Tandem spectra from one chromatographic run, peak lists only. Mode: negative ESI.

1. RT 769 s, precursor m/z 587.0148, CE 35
462.9982 14
442.9908 35
422.9852 54
402.9788 100
372.9886 18
352.9818 35
339.0058 15
334.9933 12
324.9907 11
318.9988 17
316.9834 12
312.9896 13
308.9964 10
302.9862 14
296.9958 10
290.9857 16
288.9901 12
286.9925 11
276.9895 11
272.9955 10
270.9978 11
266.9862 13
254.9863 13
248.9959 12
242.9866 12
236.9953 10
218.9868 11
216.9888 14
214.9929 11
204.9886 12
202.9924 11
170.9866 13
112.9850 15
108.9900 13
92.9952 10
68.9953 15

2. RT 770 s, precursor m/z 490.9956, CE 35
386.9850 32
366.9784 100
364.9819 20
342.9793 17
326.9856 18
318.9804 21
316.9820 37
314.9864 23
303.0057 21
302.9854 21
290.9853 21
282.9985 33
280.9836 22
278.9858 29
262.9928 30
252.9890 23
250.9924 20
242.9857 42
240.9892 20
234.9982 25
228.9895 18
222.9986 17
216.9887 33
214.9928 19
204.9884 27
186.9981 19
180.9890 17
170.9867 24
166.9921 19
146.9867 20
136.9846 19
120.9900 17
112.9850 29
108.9900 25
94.9943 23
92.9952 21

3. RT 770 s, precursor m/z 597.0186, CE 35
432.9893 48
412.9833 65
392.9764 100
384.9885 22
373.0064 49
366.9966 32
364.9817 95
353.0010 43
346.9915 49
342.9795 24
332.9953 35
326.9851 80
314.9851 27
305.0017 22
300.9903 25
296.9960 23
290.9855 47
278.9869 23
276.9889 28
272.9951 29
269.0007 22
268.9828 29
266.9855 32
264.9889 30
252.9895 24
250.9931 22
248.9953 26
228.9894 27
216.9888 27
204.9888 33
182.9870 24
170.9867 22
146.9868 24
112.9848 43
108.9901 29
92.9951 27

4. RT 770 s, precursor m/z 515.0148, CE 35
390.9979 37
370.9920 68
350.9858 100
330.9801 96
322.9918 50
311.0114 26
306.9805 24
305.0013 42
302.9855 94
291.0043 27
290.9853 27
284.9948 42
278.9854 40
272.9948 27
266.9856 38
264.9888 51
260.9956 22
255.0047 30
252.9897 27
248.9948 23
244.9828 23
240.9893 22
234.9983 25
228.9886 34
216.9886 25
204.9889 24
192.9892 25
182.9865 24
178.9926 26
170.9867 29
154.9920 32
146.9872 30
128.9959 24
112.9850 53
108.9901 30
92.9953 33

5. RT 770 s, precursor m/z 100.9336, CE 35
100.9330 100
83.9303 66

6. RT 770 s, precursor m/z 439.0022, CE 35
378.9788 39
338.9862 31
314.9864 47
294.9804 53
286.9916 30
266.9852 100
264.9891 38
248.9948 38
244.9835 41
228.9885 85
222.9987 36
216.9885 58
204.9885 54
202.9923 35
198.9983 29
192.9887 40
190.9927 34
186.9982 29
182.9865 31
180.9889 33
178.9924 56
173.0022 38
170.9868 58
162.9984 29
154.9916 32
152.9960 48
146.9868 49
142.9920 33
132.9899 35
130.9918 40
128.9961 40
116.9951 28
112.9849 52
108.9900 37
92.9951 55
68.9953 43

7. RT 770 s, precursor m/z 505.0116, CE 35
380.9943 21
376.9818 11
360.9883 54
340.9819 100
312.9903 11
310.9915 13
296.9953 9
292.9836 12
290.9857 23
276.9893 10
274.9925 11
268.9841 9
266.9856 11
264.9893 10
262.9934 9
257.0018 11
252.9896 10
250.9930 9
248.9964 10
246.9988 11
242.9859 17
240.9891 11
236.9956 12
224.9964 10
219.0048 10
216.9890 13
204.9886 10
192.9887 11
170.9867 12
154.9922 10
146.9871 14
112.9850 16
108.9901 12
94.9945 10
92.9953 10
68.9953 14

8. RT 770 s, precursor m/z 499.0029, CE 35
352.9815 41
334.9923 38
330.9987 36
328.9817 44
314.9856 60
310.9921 41
306.9798 65
290.9855 100
288.9896 52
278.9852 67
268.9830 69
267.0044 37
256.9832 40
246.9989 42
244.9833 36
242.9864 34
240.9887 65
238.9931 33
232.9834 39
228.9889 38
226.9928 34
220.9832 33
216.9883 51
204.9887 45
192.9887 46
190.9924 41
182.9867 47
178.9923 38
170.9866 61
154.9916 37
152.9960 42
146.9867 35
128.9960 33
112.9849 50
92.9952 49
68.9953 35

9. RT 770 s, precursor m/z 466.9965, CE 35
340.9821 51
322.9923 47
302.9855 51
298.9922 48
294.9806 53
290.9858 57
282.9986 42
278.9850 81
276.9890 47
266.9851 100
256.9832 80
252.9886 47
248.9948 44
244.9833 46
228.9888 78
226.9927 49
220.9835 48
216.9885 60
214.9925 53
204.9885 62
192.9887 41
190.9927 41
186.9981 49
182.9867 46
178.9923 58
170.9866 70
154.9920 40
152.9963 44
146.9867 69
142.9918 44
128.9960 43
120.9900 47
116.9953 47
112.9850 50
108.9900 70
92.9952 65

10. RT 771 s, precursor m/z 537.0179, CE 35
413.0009 17
392.9943 31
372.9878 73
366.9794 10
352.9817 100
324.9901 17
322.9919 19
316.9823 14
302.9856 25
300.9897 10
292.9833 11
289.0084 13
278.9866 11
272.9956 13
269.0019 10
266.9858 19
254.9858 12
252.9890 13
248.9954 18
242.9860 13
234.9987 12
228.9895 10
226.9931 11
216.9887 14
204.9888 21
192.9887 13
182.9869 12
180.9895 12
170.9866 15
154.9921 11
146.9869 18
128.9961 13
112.9850 31
108.9901 11
92.9952 15
68.9952 14

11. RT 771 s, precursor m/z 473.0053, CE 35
473.0030 17
392.9752 14
368.9941 20
348.9882 67
328.9820 100
326.9850 18
304.9837 14
300.9894 21
298.9911 24
284.9953 15
280.9828 23
278.9853 27
265.0075 21
256.9832 18
252.9889 21
245.0019 18
242.9861 14
240.9895 19
234.9986 14
224.9956 22
214.9927 17
205.1587 28
204.9889 29
192.9886 22
182.9865 16
180.9893 23
170.9865 18
154.9921 14
146.9870 19
130.9920 15
128.9962 16
112.9849 36
108.9901 19
94.9943 16
92.9951 25
68.9953 25

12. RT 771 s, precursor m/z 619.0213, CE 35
495.0033 11
474.9966 18
454.9909 34
434.9851 47
414.9787 100
404.9948 13
384.9877 16
364.9815 29
362.9861 10
351.0055 14
345.9831 19
342.9798 10
340.9816 15
338.9847 10
334.9922 12
330.9993 16
328.9817 11
326.9856 10
322.9915 11
318.9802 12
314.9857 10
298.9929 11
290.9857 18
282.9983 10
278.9854 13
266.9852 21
262.9926 12
242.9871 10
236.9957 10
220.9837 13
204.9892 12
170.9868 14
112.9849 20
108.9902 16
94.9945 10
68.9954 11

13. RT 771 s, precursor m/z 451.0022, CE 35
390.9792 31
346.9922 27
340.9819 21
326.9862 47
306.9801 100
298.9917 29
287.0102 20
284.9957 19
278.9849 65
267.0042 31
266.9854 28
264.9890 22
260.9946 28
256.9832 22
254.9856 25
248.9950 19
246.9978 33
240.9885 76
228.9885 23
216.9886 28
214.9929 21
210.9981 18
204.9886 37
202.9928 19
192.9886 25
180.9893 20
178.9920 20
170.9867 27
154.9920 23
146.9867 27
130.9919 20
116.9952 23
112.9849 38
108.9901 24
92.9952 33
68.9953 27

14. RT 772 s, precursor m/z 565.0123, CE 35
420.9897 39
400.9827 62
381.0129 26
380.9764 99
372.9877 22
361.0074 36
354.9974 26
352.9815 93
350.9857 23
341.0008 56
334.9912 40
330.9804 24
322.9919 24
320.9949 38
314.9852 100
302.9857 27
290.9854 27
284.9946 31
278.9852 24
272.9949 22
266.9853 29
264.9887 35
254.9858 28
252.9891 25
240.9891 25
228.9889 22
220.9830 23
204.9886 37
192.9885 25
182.9868 22
170.9867 27
146.9870 28
112.9849 34
108.9900 23
92.9952 26
68.9953 24

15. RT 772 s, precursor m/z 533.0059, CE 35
408.9892 43
388.9828 72
368.9763 95
349.0072 39
340.9820 100
329.0012 56
322.9917 71
318.9799 43
316.9825 25
308.9947 50
305.0030 24
302.9854 98
293.0012 24
290.9854 34
288.9892 27
278.9856 30
276.9884 24
272.9947 32
266.9854 51
264.9889 30
252.9890 37
248.9952 26
244.9836 24
240.9893 25
228.9886 36
216.9885 39
210.9988 23
204.9884 33
202.9928 23
192.9888 33
154.9917 24
146.9868 43
112.9849 37
108.9901 30
92.9952 39
68.9953 29

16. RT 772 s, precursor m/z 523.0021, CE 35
398.9851 34
378.9783 100
334.9927 17
330.9802 17
328.9825 26
326.9861 15
318.9992 16
315.0054 14
310.9931 13
309.9835 23
302.9858 16
298.9928 16
294.9988 17
292.9832 15
290.9856 19
278.9854 15
274.9923 24
267.0043 13
266.9855 20
254.9856 18
246.9980 19
242.9863 13
240.9896 16
236.9951 15
228.9889 13
226.9930 13
216.9887 21
204.9891 13
192.9889 14
180.9896 16
170.9864 17
128.9960 14
112.9850 21
94.9943 15
92.9952 23
68.9953 18

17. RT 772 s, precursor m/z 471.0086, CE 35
346.9922 41
340.9822 37
326.9861 71
306.9803 98
298.9913 35
282.9984 38
281.0007 40
278.9848 100
260.9951 45
248.9953 41
242.9858 45
240.9886 82
234.9982 39
228.9889 55
216.9886 66
204.9885 83
198.9984 44
192.9886 52
190.9926 39
186.9981 65
180.9892 48
178.9927 73
170.9867 58
161.0021 44
158.9867 44
154.9917 39
146.9869 57
142.9921 37
140.9960 35
128.9962 40
120.9900 59
116.9952 37
112.9849 74
108.9900 47
92.9952 68
68.9953 52

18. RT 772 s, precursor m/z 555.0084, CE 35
430.9904 17
410.9854 37
390.9786 100
360.9876 12
342.9792 17
340.9815 35
327.0052 13
324.9895 12
314.9860 15
306.9991 21
304.9833 11
302.9861 13
294.9999 11
290.9855 15
286.9927 17
279.0045 13
278.9862 13
276.9892 11
274.9924 12
266.9854 26
260.9964 12
248.9956 16
244.9843 12
242.9857 14
240.9895 12
236.9958 13
228.9889 18
214.9927 12
204.9888 21
192.9890 13
170.9868 13
112.9849 24
108.9900 16
94.9945 11
92.9952 17
68.9953 12

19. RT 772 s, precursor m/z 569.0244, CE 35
508.3392 12
445.0083 8
424.9999 20
404.9945 29
384.9880 56
378.9793 14
364.9815 76
352.9812 9
334.9922 11
328.9820 15
316.9831 12
314.9854 11
292.9836 9
290.9857 10
288.9899 9
284.2664 18
283.2628 100
281.0016 10
266.9853 20
264.9895 9
260.9944 8
254.9854 9
242.9858 8
240.9893 8
224.0684 12
220.9833 12
216.9891 13
204.9887 14
192.9887 8
170.9866 10
154.9918 8
152.9960 9
146.9866 10
112.9850 17
92.9954 9
68.9953 11

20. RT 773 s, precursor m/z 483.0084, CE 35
402.9783 25
378.9988 17
358.9919 43
338.9859 66
318.9801 92
310.9915 25
300.9892 17
299.0105 19
293.0011 16
290.9853 100
288.9896 21
279.0040 23
272.9946 34
268.9829 24
266.9849 25
264.9888 19
254.9859 16
252.9884 29
244.9835 20
240.9889 28
232.9836 18
228.9887 15
222.9984 24
220.9833 20
216.9887 38
210.9986 16
204.9888 22
202.9927 22
192.9887 18
178.9921 16
170.9866 22
146.9868 24
112.9849 30
108.9900 21
92.9953 26
68.9953 22

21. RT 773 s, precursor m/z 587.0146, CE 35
462.9977 15
442.9919 32
422.9854 45
402.9786 100
372.9877 19
354.9795 18
352.9818 39
350.9846 11
342.9990 12
339.0059 11
334.9930 11
328.9829 11
318.9992 12
316.9822 11
314.9863 16
302.9860 14
298.9924 17
291.0042 11
288.9893 12
286.9937 11
281.0013 11
278.9861 16
270.9981 15
266.9856 18
264.9887 11
252.9899 11
248.9963 11
242.9861 15
240.9895 14
236.9952 13
216.9891 11
204.9888 16
146.9873 12
112.9850 19
108.9902 12
92.9951 14

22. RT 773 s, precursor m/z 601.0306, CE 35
457.0070 20
437.0004 31
416.9943 60
396.9881 71
390.9784 26
376.9814 100
352.9817 12
346.9915 21
340.9819 25
326.9851 26
324.9896 13
322.9924 15
316.9832 12
310.9927 11
302.9874 14
290.9854 24
286.9922 14
272.9954 12
266.9854 23
264.9902 11
254.9878 11
248.9957 14
246.9989 11
242.9859 16
240.9900 13
236.9954 16
220.9834 16
216.9888 15
204.9886 18
170.9866 12
154.9919 14
146.9869 19
112.9850 26
108.9903 13
94.9945 13
92.9951 14

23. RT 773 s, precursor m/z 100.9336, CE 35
100.9330 100
83.9304 64

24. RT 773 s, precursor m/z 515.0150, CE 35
414.9789 34
390.9987 40
370.9924 45
350.9860 100
340.9813 23
330.9797 98
326.9860 22
322.9917 58
305.0009 29
302.9854 97
294.9799 22
291.0042 22
284.9946 34
278.9856 37
272.9951 26
270.9984 21
266.9857 42
264.9886 55
255.0042 24
248.9950 31
240.9893 24
232.9834 32
231.0044 22
228.9888 29
222.9985 26
216.9891 39
214.9928 23
204.9885 41
192.9889 29
182.9866 21
170.9868 36
146.9870 31
112.9849 64
108.9900 38
92.9952 27
68.9953 39

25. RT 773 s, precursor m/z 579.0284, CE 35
435.0046 37
414.9991 61
394.9915 78
374.9857 100
354.9793 82
346.9912 71
340.9813 34
329.0005 40
326.9851 91
320.9955 32
318.9798 44
308.9956 39
302.9854 53
300.9897 32
290.9854 62
288.9883 38
272.9944 32
266.9851 43
264.9891 48
256.9835 36
244.9832 33
240.9888 33
232.9833 33
228.9889 36
222.9984 32
204.9885 32
202.9929 33
192.9887 34
170.9868 36
152.9962 35
146.9871 32
112.9850 67
108.9901 43
102.9561 42
94.9945 33
92.9952 34

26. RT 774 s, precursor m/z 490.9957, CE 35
386.9844 32
366.9783 100
326.9871 23
318.9802 23
316.9818 34
306.9994 30
303.0052 22
302.9859 20
290.9855 28
284.1124 44
282.9986 41
278.9857 30
274.9926 22
266.9854 35
262.9926 47
255.0041 21
252.9886 29
250.9927 24
242.9862 41
234.9982 37
228.9893 26
224.9955 21
216.9887 26
214.9926 25
206.9868 21
204.9884 42
192.9887 23
182.9864 20
180.9895 25
170.9866 21
168.9896 20
146.9868 36
116.9951 20
112.9850 35
108.9900 28
92.9952 28

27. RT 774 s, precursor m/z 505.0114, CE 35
401.0004 12
380.9938 29
360.9881 49
340.9817 100
328.9823 12
316.9822 12
296.9948 13
293.0023 11
292.9828 15
290.9851 28
277.0079 12
268.9834 12
266.9855 19
257.0017 16
254.9856 15
252.9894 11
242.9862 19
240.9889 14
232.9834 13
229.0082 11
224.9956 11
220.9840 13
216.9883 14
204.9888 17
192.9885 23
180.9888 14
170.9868 19
154.9920 13
146.9870 15
130.9918 12
116.9279 16
112.9849 20
108.9901 16
94.9945 12
92.9952 18
68.9953 18

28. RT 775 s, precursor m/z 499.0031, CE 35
352.9820 31
334.9919 35
328.9817 27
314.9853 51
310.9917 56
306.9798 58
302.9857 25
290.9852 100
288.9887 45
278.9851 50
268.9831 47
266.9852 38
258.9992 27
256.9836 34
246.9988 29
244.9836 26
240.9884 72
238.9927 26
232.9832 30
228.9883 38
226.9930 27
220.9835 38
216.9885 47
214.9928 40
204.9885 29
202.9926 27
192.9892 28
173.0022 28
170.9866 48
154.9917 25
152.9960 26
146.9867 34
128.9962 26
112.9849 50
94.9944 30
92.9952 27

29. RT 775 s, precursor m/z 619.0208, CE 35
474.9970 19
454.9911 26
434.9850 52
414.9788 100
384.9883 14
364.9820 31
351.0052 12
345.9833 13
342.9796 15
340.9818 12
338.9857 14
314.9859 14
310.9925 16
302.9858 17
293.0020 11
292.9836 11
290.9856 13
282.9985 14
272.9957 13
266.9857 18
264.9891 12
254.9856 13
252.9882 13
248.9951 20
246.9985 12
242.9862 15
216.9891 12
204.9883 16
202.9933 11
182.9867 12
170.9867 11
112.9848 18
108.9900 15
94.9944 11
92.9951 12
68.9953 13

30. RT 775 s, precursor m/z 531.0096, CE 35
364.9810 37
346.9923 42
346.9740 31
342.9979 34
340.9817 55
338.9858 38
326.9856 47
322.9917 95
320.9958 31
318.9797 55
316.9836 30
302.9854 100
300.9890 43
290.9854 79
280.9831 47
272.9944 41
268.9835 33
266.9855 59
264.9888 30
252.9889 51
244.9830 30
240.9890 31
232.9833 37
228.9889 34
216.9886 53
214.9929 31
210.9984 30
204.9889 39
182.9866 40
170.9866 47
146.9869 51
112.9850 67
108.9900 42
94.9944 33
92.9952 30
68.9953 32

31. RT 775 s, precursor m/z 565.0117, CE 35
440.9960 25
420.9900 64
400.9831 85
380.9763 97
372.9879 38
361.0078 33
354.9972 49
352.9817 100
350.9853 27
341.0008 55
334.9916 56
320.9950 48
314.9854 95
302.9854 38
298.9921 26
290.9857 40
288.9890 29
284.9948 27
278.9851 32
272.9958 30
266.9852 41
264.9888 46
260.9954 26
254.9858 37
248.9950 33
232.9832 29
228.9889 31
224.9960 32
216.9890 37
204.9886 31
192.9885 35
170.9868 43
146.9867 37
112.9850 45
108.9900 35
92.9952 25

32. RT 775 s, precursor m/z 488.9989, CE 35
344.9776 7
316.9827 10
300.9901 12
298.9926 11
290.9870 7
283.1095 100
280.9836 10
278.9856 21
266.9857 16
257.0028 8
254.9860 8
252.9890 8
248.9957 8
242.9860 15
228.9892 14
220.9837 7
216.9891 12
208.9837 8
204.9888 19
192.9890 8
190.9930 8
180.9897 8
178.9929 10
170.9869 11
158.9868 8
154.9920 10
146.9870 11
140.9962 7
130.9920 10
120.9900 7
116.9954 7
112.9850 13
108.9901 7
92.9953 11
80.9647 14
68.9953 11

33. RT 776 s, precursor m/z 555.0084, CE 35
430.9915 19
410.9857 38
390.9781 100
342.9790 16
340.9816 34
327.0053 16
324.9891 11
322.9923 12
314.9846 13
306.9991 26
304.9832 12
302.9866 16
298.9925 12
290.9857 14
286.9923 19
279.0042 13
272.9952 16
266.9857 23
258.9984 11
254.9865 15
250.9927 14
248.9950 14
246.9978 11
242.9864 17
232.9836 12
216.9892 15
204.9885 18
192.9894 16
182.9865 12
180.9891 18
170.9868 17
146.9869 19
112.9850 26
108.9901 14
92.9952 16
68.9953 15

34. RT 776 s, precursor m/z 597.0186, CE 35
452.9951 30
432.9887 47
412.9832 64
392.9764 100
384.9883 32
373.0064 35
366.9970 29
364.9816 87
353.0003 29
346.9913 43
340.9825 26
332.9954 27
328.9814 26
326.9856 61
325.1831 27
314.9853 28
302.9857 38
290.9854 53
288.9899 26
276.9885 25
266.9852 45
264.9889 37
260.9945 25
254.9863 30
240.9888 31
232.9836 29
228.9891 26
220.9835 26
216.9886 33
204.9888 28
192.9886 27
182.9867 24
154.9919 26
146.9867 32
112.9849 52
108.9900 29

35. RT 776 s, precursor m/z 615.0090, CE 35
450.9795 29
430.9733 56
411.0037 24
402.9789 38
390.9972 36
384.9883 36
370.9911 41
364.9815 100
352.9810 21
350.9852 27
342.9984 17
328.9825 18
322.9912 21
314.9857 49
302.9857 33
296.9950 18
290.9854 31
284.9949 19
278.9854 20
276.9880 18
272.9953 19
266.9853 28
264.9890 23
254.9857 29
248.9952 19
242.9855 18
240.9890 22
232.9834 20
228.9893 29
224.9952 18
216.9885 21
204.9888 23
182.9870 17
170.9868 25
112.9848 28
92.9953 17

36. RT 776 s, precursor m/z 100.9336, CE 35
100.9330 100
83.9303 66

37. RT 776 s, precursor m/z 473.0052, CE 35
392.9765 21
364.9824 21
348.9882 45
328.9821 100
326.9861 21
304.9834 18
280.9833 30
278.9851 33
276.9892 24
272.9949 19
268.9827 24
265.0082 32
260.9949 20
256.9834 21
252.9885 29
248.9952 18
245.0021 33
240.9895 24
228.9884 18
224.9949 21
216.9890 21
205.1587 40
204.9883 32
197.0013 19
192.9885 30
170.9867 31
146.9870 33
142.9920 19
128.9962 23
112.9849 62
108.9900 31
94.9944 24
92.9951 38
87.0082 22
86.9884 18
68.9953 39

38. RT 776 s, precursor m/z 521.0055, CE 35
396.9887 7
376.9828 9
356.9766 13
336.9895 6
328.9827 10
312.9897 7
310.9927 8
292.9827 6
290.9851 22
284.9948 7
278.9850 8
269.0017 6
266.9853 8
264.9885 11
260.9952 6
254.9853 10
248.9949 8
248.9596 17
244.9834 6
242.9859 10
240.9893 9
228.9890 9
220.9838 6
216.9887 12
208.9834 7
204.9888 12
192.9888 8
180.9887 6
180.9722 10
178.9925 8
170.9866 11
146.9867 9
112.9850 100
108.9902 6
92.9953 8
68.9954 6

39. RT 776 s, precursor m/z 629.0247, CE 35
464.9956 26
444.9889 52
424.9836 76
416.9961 22
404.9764 70
396.9875 26
378.9984 29
376.9815 100
358.9911 48
354.9781 30
352.9821 26
344.9950 24
338.9853 43
326.9856 32
322.9920 24
314.9856 36
305.0016 21
304.9830 23
302.9860 32
296.9958 26
290.9858 26
288.9894 27
284.9954 25
281.0015 24
278.9852 26
276.9889 26
267.0049 25
264.9895 28
256.9839 26
242.9878 23
204.9885 23
192.9895 28
178.9927 23
146.9867 24
112.9850 50
92.9953 26

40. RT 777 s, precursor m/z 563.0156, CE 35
358.9928 33
358.9719 25
354.9978 62
352.9820 49
350.9858 30
340.9822 31
338.9854 30
334.9918 84
330.9792 34
314.9852 100
312.9892 37
305.0016 32
302.9859 39
292.9847 29
286.7756 35
284.9945 45
282.9982 34
282.9810 33
270.9991 29
268.9832 27
266.9859 31
264.9890 61
256.9840 29
254.9864 28
250.9937 27
242.9864 30
240.9892 26
222.9984 25
216.9891 34
214.9923 28
154.9916 36
146.9869 33
112.9849 78
104.9285 28
102.9331 32
92.9954 32

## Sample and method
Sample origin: Homo sapiens
Instrument: Thermo Orbitrap Fusion Lumos Tribrid
Time: day 28 after CAR T infusion
Treatment: CD19 CAR T cell therapy
Clinical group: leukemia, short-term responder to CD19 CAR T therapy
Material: bone marrow serum
Method: reversed-phase negative
Run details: outcome: Short term responders
Project: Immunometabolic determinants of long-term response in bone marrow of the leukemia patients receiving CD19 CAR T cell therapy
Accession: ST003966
